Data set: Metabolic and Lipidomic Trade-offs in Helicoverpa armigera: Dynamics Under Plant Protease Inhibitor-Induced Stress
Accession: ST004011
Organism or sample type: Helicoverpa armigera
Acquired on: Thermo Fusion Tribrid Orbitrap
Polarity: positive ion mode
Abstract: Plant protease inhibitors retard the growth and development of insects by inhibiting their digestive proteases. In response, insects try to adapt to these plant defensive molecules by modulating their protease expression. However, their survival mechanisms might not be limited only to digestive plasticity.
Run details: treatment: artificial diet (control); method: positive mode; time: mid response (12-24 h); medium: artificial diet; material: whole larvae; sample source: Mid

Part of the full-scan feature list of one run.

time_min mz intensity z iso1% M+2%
0.55 384.7695 9.5e4 - - -
0.55 824.9521 9.1e4 2 123 -
0.55 799.9807 8.1e4 - - -
0.55 845.9352 4.9e4 - - -
0.55 674.3811 4.5e4 - - -
0.55 370.1220 8.4e5 - - -
0.55 254.1594 4.0e5 1 16 -
0.55 485.3554 3.4e5 1 25 -
0.55 268.1022 2.8e5 - - -
0.55 365.1029 2.3e5 - - -
0.55 315.1100 1.9e5 - - -
0.55 521.3321 1.7e5 - - -
0.55 502.2152 1.5e5 - - -
0.55 711.3518 1.4e5 - - -
0.55 294.1430 1.2e5 - - -
0.55 264.1424 1.2e5 - - -
0.55 457.2375 1.1e5 - - -
0.55 278.1215 9.1e4 - - -
0.55 357.1744 8.3e4 - - -
0.55 282.1127 7.9e4 - - -
0.55 298.1133 7.7e4 - - -
0.55 300.1422 7.2e4 - - -
0.55 585.2957 5.9e4 - - -
0.55 812.4217 5.4e4 - - -
0.55 262.1267 5.2e4 - - -
0.58 494.1838 4.3e5 - - -
0.58 294.1527 4.2e5 1 12 -
0.58 563.2183 4.0e5 1 23 -
0.58 387.1525 2.4e5 1 22 -
0.58 607.3779 2.2e5 - - -
0.58 708.4250 2.1e5 1 32 -
0.58 432.2775 1.7e5 - - -
0.58 608.3817 1.6e5 - - -
0.58 670.3369 1.5e5 - - -
0.58 604.2941 1.5e5 1 41 -
0.58 267.1434 1.4e5 - - -
0.58 472.2728 1.2e5 - - -
0.58 325.1106 1.2e5 - - -
0.58 328.1369 1.2e5 - - -
0.58 559.3051 1.2e5 - - -
0.58 760.4309 1.2e5 - - -
0.58 516.2984 1.2e5 - - -
0.58 519.1888 1.1e5 - - -
0.58 260.1587 1.1e5 - - -
0.58 560.3244 1.1e5 - - -
0.58 604.3504 9.6e4 - - -
0.58 723.4359 9.5e4 - - -
0.58 751.3616 9.3e4 - - -
0.58 564.3556 9.2e4 - - -
0.58 578.2098 8.8e4 - - -
0.58 498.3004 8.8e4 - - -
0.58 286.1491 8.4e4 - - -
0.58 341.1796 8.2e4 - - -
0.58 302.1941 8.1e4 - - -
0.58 652.3981 7.0e4 - - -
0.58 312.1281 7.0e4 - - -
0.58 648.3771 6.9e4 - - -
0.58 612.2955 6.6e4 - - -
0.58 347.1902 6.5e4 - - -
0.58 259.1053 6.5e4 - - -
0.58 427.2524 6.4e4 - - -
0.58 428.2470 6.2e4 - - -
0.58 314.1690 6.1e4 - - -
0.58 273.1426 5.9e4 - - -
0.58 281.1476 5.5e4 - - -
0.58 692.4025 5.5e4 - - -
0.58 361.2059 5.3e4 - - -
0.58 373.2422 5.0e4 - - -
0.58 255.1322 4.9e4 - - -
0.58 400.2164 4.4e4 - - -
0.58 302.1691 4.2e4 - - -
0.61 280.0901 7.1e5 1 8 -
0.61 265.1100 5.7e5 1 15 24
0.61 377.1431 4.8e5 1 22 -
0.61 515.1130 3.0e5 1 20 -
0.61 381.0768 2.8e5 - - -
0.61 282.0467 2.7e5 - - -
0.61 279.1320 2.6e5 - - -
0.61 307.0418 2.6e5 - - -
0.61 261.1291 2.5e5 - - -
0.61 273.0465 2.4e5 - - -
0.61 395.0924 2.3e5 - - -
0.61 388.2517 1.9e5 - - -
0.61 480.2785 1.8e5 1 31 -
0.61 379.1477 1.8e5 - - -
0.61 476.3036 1.7e5 - - -
0.61 746.3810 1.5e5 - - -
0.61 375.1860 1.5e5 - - -
0.61 557.1445 1.4e5 - - -
0.61 344.2256 1.4e5 - - -
0.61 343.1953 1.3e5 - - -
0.61 260.0513 1.3e5 - - -
0.61 330.2001 1.3e5 - - -
0.61 357.2109 1.3e5 - - -
0.61 286.1742 1.2e5 - - -
0.61 520.3293 1.2e5 - - -
0.61 300.1997 1.1e5 - - -
0.61 258.1164 1.1e5 - - -
0.61 276.1423 1.1e5 - - -
0.61 327.1992 1.1e5 - - -
0.61 645.3334 1.0e5 - - -
0.61 272.1587 9.5e4 - - -
0.61 258.1146 9.4e4 - - -
0.61 367.1474 9.2e4 - - -
0.61 351.1738 9.2e4 - - -
0.61 295.1632 8.7e4 - - -
0.61 425.2731 8.0e4 - - -
0.61 358.1950 7.5e4 - - -
0.61 543.1290 7.4e4 - - -
0.61 371.2261 7.1e4 - - -
0.61 391.2054 7.0e4 - - -
0.61 474.2153 6.8e4 - - -
0.61 352.1956 6.8e4 - - -
0.61 332.2157 6.6e4 - - -
0.61 363.1740 6.4e4 - - -
0.61 329.1797 6.4e4 - - -
0.61 344.1793 6.3e4 - - -
0.61 395.1301 6.3e4 - - -
0.61 526.3204 6.2e4 - - -
0.61 442.2632 5.7e4 - - -
0.61 290.1327 5.5e4 - - -
0.61 349.1375 5.2e4 - - -
0.61 634.3516 5.2e4 - - -
0.61 387.2213 5.0e4 - - -
0.61 255.1435 5.0e4 - - -
0.61 470.2945 4.8e4 - - -
0.61 302.2054 4.7e4 - - -
0.61 415.2520 4.5e4 - - -
0.61 437.2367 4.5e4 - - -
0.61 315.0456 4.5e4 - - -
0.61 585.3708 4.4e4 - - -
0.61 378.2110 4.2e4 - - -
0.61 623.2514 4.1e4 - - -
0.64 273.1193 9.8e5 - - -
0.64 365.1548 4.9e5 - - -
0.64 371.2376 4.4e5 - - -
0.64 283.1732 3.7e5 1 14 -
0.64 409.1809 3.6e5 - - -
0.64 453.2068 2.5e5 - - -
0.64 407.0110 2.4e5 - - -
0.64 497.2328 2.1e5 - - -
0.64 222.9867 1.9e5 - - -
0.64 291.9729 1.8e5 - - -
0.64 326.2053 1.5e5 - - -
0.64 254.0174 1.5e5 - - -
0.64 257.1452 1.5e5 - - -
0.64 236.9909 1.5e5 - - -
0.64 541.2589 1.4e5 - - -
0.64 537.2277 1.4e5 - - -
0.64 382.1883 1.4e5 - - -
0.64 540.3360 1.3e5 1 46 -
0.64 581.2537 1.3e5 - - -
0.64 252.9719 1.3e5 - - -
0.64 493.2017 1.3e5 - - -
0.64 269.1590 1.3e5 - - -
0.64 316.1846 1.3e5 - - -
0.64 261.1427 1.2e5 - - -
0.64 345.0561 1.2e5 - - -
0.64 585.2848 1.1e5 - - -
0.64 350.2415 1.1e5 - - -
0.64 284.0986 1.1e5 - - -
0.64 322.0528 1.1e5 - - -
0.64 324.1300 1.0e5 - - -
0.64 354.1401 8.3e4 - - -
0.64 387.2689 8.1e4 - - -
0.64 401.2845 8.0e4 - - -
0.64 281.1589 7.8e4 - - -
0.64 518.2345 7.7e4 - - -
0.64 357.2473 7.7e4 - - -
0.64 375.1274 7.7e4 - - -
0.64 381.1511 7.6e4 - - -
0.64 317.0875 7.6e4 - - -
0.64 487.2958 7.3e4 - - -
0.64 258.1429 7.3e4 - - -
0.64 405.1496 7.1e4 - - -
0.64 449.1757 7.1e4 - - -
0.64 314.2053 7.0e4 - - -
0.64 336.0684 6.9e4 - - -
0.64 761.3910 6.9e4 - - -
0.64 385.2421 6.7e4 - - -
0.64 669.3058 6.5e4 - - -
0.64 274.1034 6.5e4 - - -
0.64 332.1083 6.3e4 - - -
0.64 265.1529 5.9e4 - - -
0.64 340.1845 5.9e4 - - -
0.64 258.1794 5.8e4 - - -
0.64 274.0670 5.5e4 - - -
0.64 378.1998 5.3e4 - - -
0.64 353.0612 5.3e4 - - -
0.64 357.2377 5.3e4 - - -
0.64 400.1953 5.2e4 - - -
0.64 291.0825 5.2e4 - - -
0.64 364.1603 5.1e4 - - -
0.64 399.2575 5.1e4 - - -
0.64 355.1952 5.1e4 - - -
0.64 361.1236 4.9e4 - - -
0.64 412.2069 4.8e4 - - -
0.64 364.1953 4.1e4 - - -
0.67 257.9913 7.5e5 - - -
0.67 263.1373 3.7e5 - - -
0.67 241.9964 2.7e5 - - -
0.67 392.0829 2.6e5 - - -
0.67 415.0988 2.4e5 - - -
0.67 293.0070 2.1e5 - - -
0.67 281.0070 2.0e5 - - -
0.67 305.0644 1.9e5 - - -
0.67 239.1473 1.6e5 - - -
0.67 301.0929 1.5e5 - - -
0.67 312.1897 1.5e5 - - -
0.67 255.2163 1.4e5 - - -
0.67 260.1951 1.3e5 - - -
0.67 283.0496 1.1e5 - - -
0.67 483.0732 1.0e5 - - -
0.67 265.0333 9.7e4 - - -
0.67 523.2520 9.5e4 - - -
0.67 439.2887 9.1e4 - - -
0.67 261.9264 8.8e4 - - -
0.67 578.2918 8.0e4 - - -
0.67 359.2630 7.5e4 - - -
0.67 331.2319 7.4e4 - - -
0.67 291.1185 7.4e4 - - -
0.67 335.1444 7.1e4 - - -
0.67 360.1894 6.4e4 - - -
0.67 403.1339 6.3e4 - - -
0.67 413.0829 5.7e4 - - -
0.67 298.0949 5.7e4 - - -
0.67 387.2368 5.5e4 - - -
0.67 314.1478 5.0e4 - - -
0.67 437.2130 4.7e4 - - -
0.67 302.1479 4.7e4 - - -
0.71 349.1600 4.9e5 - - -
0.71 281.1047 3.4e5 1 15 -
0.71 425.1083 2.6e5 1 25 -
0.71 366.2107 1.9e5 - - -
0.71 331.1266 1.7e5 - - -
0.71 274.2108 1.4e5 - - -
0.71 342.2365 1.3e5 - - -
0.71 313.0664 1.2e5 - - -
0.71 279.1684 1.1e5 - - -
0.71 576.3470 1.1e5 - - -
0.71 517.2046 9.1e4 - - -
0.71 288.2263 8.9e4 - - -
0.71 306.2116 8.5e4 - - -
0.71 497.2595 7.1e4 - - -
0.71 267.2050 6.2e4 - - -
0.71 310.1741 5.7e4 - - -
0.71 380.1919 5.3e4 - - -
0.71 329.1079 5.2e4 - - -
0.71 253.1279 5.1e4 - - -
0.71 256.1639 5.0e4 - - -
0.71 798.3873 4.8e4 - - -
0.71 298.1742 4.7e4 - - -
0.71 265.1277 4.7e4 - - -
0.71 294.1793 4.5e4 - - -
0.71 254.1846 4.5e4 - - -
0.71 318.2002 4.2e4 - - -
0.74 387.1391 6.9e5 1 13 -
0.74 305.1341 3.8e5 - - -
0.74 479.2489 3.2e5 1 26 -
0.74 328.2308 3.0e5 - - -
0.74 267.1785 2.2e5 - - -
0.74 311.1235 2.0e5 - - -
0.74 300.1916 1.9e5 - - -
0.74 259.9834 1.9e5 - - -
0.74 376.2207 1.8e5 - - -
0.74 345.1288 1.8e5 - - -
0.74 311.2045 1.7e5 - - -
0.74 299.2532 1.1e5 - - -
0.74 288.2011 1.1e5 - - -
0.74 570.3371 1.0e5 - - -
0.74 441.1735 8.1e4 - - -
0.74 301.1028 8.0e4 - - -
0.74 351.2003 7.7e4 - - -
0.74 306.2619 7.6e4 - - -
0.74 288.1899 7.2e4 - - -
0.74 284.2048 6.9e4 - - -
0.74 275.2424 6.5e4 - - -
0.74 389.2734 6.4e4 - - -
0.74 471.2786 6.3e4 - - -
0.74 342.2001 6.0e4 - - -
0.74 429.0564 5.9e4 - - -
0.74 369.2472 5.8e4 - - -
0.74 272.2104 5.5e4 - - -
0.74 316.2097 5.1e4 - - -
0.74 273.2268 4.6e4 - - -
0.74 516.3361 4.6e4 - - -
0.74 421.2667 4.4e4 - - -
0.74 373.1957 4.3e4 - - -
0.77 383.1806 2.9e5 1 25 -
0.77 371.1443 2.8e5 1 17 -
0.77 313.1391 2.2e5 - - -
0.77 459.3037 1.8e5 1 24 -
0.77 385.1962 1.8e5 - - -
0.77 466.2883 1.7e5 - - -
0.77 531.2537 1.3e5 - - -
0.77 432.2105 1.0e5 - - -
0.77 566.3055 9.2e4 - - -
0.77 359.1444 7.7e4 - - -
0.77 309.1080 7.4e4 - - -
0.77 439.2777 7.2e4 - - -
0.77 393.2010 7.1e4 - - -
0.77 357.1287 6.8e4 - - -
0.77 548.2951 6.3e4 - - -
0.77 329.1340 6.2e4 - - -
0.77 292.1964 6.1e4 - - -
0.77 369.1286 5.8e4 - - -
0.77 257.1731 5.7e4 - - -
0.77 399.1754 5.2e4 - - -
0.77 371.2523 5.2e4 - - -
0.77 477.2335 5.1e4 - - -
0.77 510.3249 4.8e4 - - -
0.77 327.1183 4.7e4 - - -
0.77 435.2215 4.7e4 - - -
0.77 584.3162 4.4e4 - - -
0.80 441.2931 6.8e5 1 25 -
0.80 367.1370 3.1e5 - - -
0.80 412.2434 2.5e5 1 22 -
0.80 405.0928 1.1e5 - - -
0.80 424.2861 1.1e5 - - -
0.80 439.2065 1.0e5 - - -
0.80 448.2892 9.8e4 - - -
0.80 373.2673 9.3e4 - - -
0.80 222.0277 7.6e4 - - -
0.80 341.1340 7.3e4 - - -
0.80 981.4767 7.3e4 - - -
0.80 413.1547 5.8e4 - - -
0.80 403.1706 5.3e4 - - -
0.80 293.1131 5.1e4 - - -
0.80 353.1338 4.9e4 - - -
0.80 343.1495 4.8e4 - - -
0.80 548.2353 4.7e4 - - -
0.80 337.1388 4.6e4 - - -
0.80 410.2277 4.4e4 - - -
0.80 268.1518 4.4e4 - - -
0.80 457.2171 4.3e4 - - -
0.80 397.1598 4.1e4 - - -
0.83 943.5208 5.9e5 1 52 16
0.83 443.2379 2.9e5 1 26 -
0.83 309.2040 2.5e5 1 20 -
0.83 395.2168 2.5e5 - - -
0.83 510.2796 2.2e5 - - -
0.83 606.2769 1.7e5 1 40 -
0.83 285.1078 1.6e5 - - -
0.83 381.1649 1.2e5 - - -
0.83 290.2055 1.0e5 - - -
0.83 387.2119 9.6e4 - - -
0.83 420.2104 9.3e4 - - -
0.83 433.1726 8.5e4 - - -
0.83 508.2639 8.2e4 - - -
0.83 415.1991 7.9e4 - - -
0.83 308.2200 7.8e4 - - -
0.83 422.3086 6.8e4 - - -
0.83 339.1546 6.7e4 - - -
0.83 385.2672 6.6e4 - - -
0.83 338.2667 6.5e4 - - -
0.83 320.2774 6.3e4 - - -
0.83 341.1702 5.7e4 - - -
0.83 455.2013 5.6e4 - - -
0.83 389.1189 5.4e4 - - -
0.83 309.2252 5.0e4 - - -
0.83 287.1236 4.5e4 - - -
0.83 369.2223 4.4e4 - - -
0.86 590.2820 7.8e5 1 30 6
0.86 365.1701 6.2e5 1 21 8
0.86 568.3210 5.9e5 1 29 5
0.86 481.2644 3.5e5 1 23 -
0.86 328.2225 3.0e5 - - -
0.86 291.1935 2.6e5 - - -
0.86 399.2828 2.5e5 1 25 -
0.86 344.2098 2.3e5 1 31 -
0.86 329.2301 1.6e5 - - -
0.86 462.3396 1.3e5 - - -
0.86 334.2929 1.3e5 - - -
0.86 407.1569 1.2e5 - - -
0.86 397.1961 9.5e4 - - -
0.86 398.2875 8.6e4 - - -
0.86 496.3239 8.0e4 - - -
0.86 391.1832 8.0e4 - - -
0.86 363.1544 7.7e4 - - -
0.86 273.1831 7.6e4 - - -
0.86 307.1884 6.9e4 - - -
0.86 516.2669 6.7e4 - - -
0.86 456.3292 6.3e4 - - -
0.86 390.1999 6.3e4 - - -
0.86 325.1988 6.2e4 - - -
0.86 448.3239 5.2e4 - - -
0.86 404.2980 5.1e4 - - -
0.86 480.3040 4.9e4 - - -
0.86 334.2354 4.9e4 - - -
0.86 427.2638 4.8e4 - - -
0.86 452.3093 4.7e4 - - -
0.86 443.2018 4.6e4 - - -
0.86 459.1964 4.5e4 - - -
0.86 424.2668 4.4e4 - - -
0.89 550.3106 9.8e5 1 23 -
0.89 348.2721 7.7e5 1 20 -
0.89 358.2253 7.4e5 1 25 -
0.89 320.2158 4.1e5 1 17 -
0.89 458.3447 4.0e5 1 27 -
0.89 592.2978 3.7e5 1 27 -
